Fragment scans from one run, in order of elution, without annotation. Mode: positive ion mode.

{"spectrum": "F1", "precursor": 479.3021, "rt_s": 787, "peaks": [[184.0732,41],[124.9995,13],[104.1065,100],[86.0959,13]]}

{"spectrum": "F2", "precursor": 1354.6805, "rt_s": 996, "peaks": [[1354.6781,17],[691.3127,9],[686.3563,63],[669.3304,100]]}

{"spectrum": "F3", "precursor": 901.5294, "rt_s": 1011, "peaks": [[901.5293,100],[518.4933,58],[500.4822,52],[280.2643,21],[262.2528,70],[95.0860,5]]}

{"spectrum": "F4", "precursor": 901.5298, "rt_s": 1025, "peaks": [[901.5282,100],[518.4924,71],[500.4825,56],[366.0346,15],[322.9925,17],[280.2636,25],[262.2527,84],[245.2255,5],[95.0852,6],[81.0696,4]]}

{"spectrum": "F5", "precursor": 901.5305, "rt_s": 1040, "peaks": [[901.5291,100],[518.4935,69],[500.4822,49],[366.0337,13],[322.9934,20],[280.2639,23],[262.2532,78],[245.2247,5],[95.0852,5],[81.0693,4]]}

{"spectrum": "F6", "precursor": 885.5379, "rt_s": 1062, "peaks": [[885.5358,100],[518.4929,89],[500.4827,61],[280.2629,26],[262.2527,47],[97.1018,5],[81.0689,6]]}

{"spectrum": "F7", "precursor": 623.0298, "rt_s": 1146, "peaks": [[565.2470,30],[453.1230,18],[393.9707,10],[335.1768,16],[279.1144,48],[241.0615,14],[223.0515,100],[147.1161,11]]}

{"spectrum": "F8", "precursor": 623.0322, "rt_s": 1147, "peaks": [[621.3096,100],[565.2478,19],[509.1850,36],[453.1228,27],[335.1774,15],[297.1253,10],[279.1146,47],[271.2057,20],[223.0514,67],[215.1431,17]]}

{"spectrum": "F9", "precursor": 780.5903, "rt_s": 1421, "peaks": [[780.5861,18],[520.5071,11],[280.2629,5],[264.2692,14],[196.0732,100],[98.0957,13]]}

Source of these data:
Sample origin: Montastraea cavernosa
Mass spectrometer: impact II
Preparation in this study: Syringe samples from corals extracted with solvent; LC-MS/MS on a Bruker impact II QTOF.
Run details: material: coral syringe sample; treatment: probiotic paste
Project: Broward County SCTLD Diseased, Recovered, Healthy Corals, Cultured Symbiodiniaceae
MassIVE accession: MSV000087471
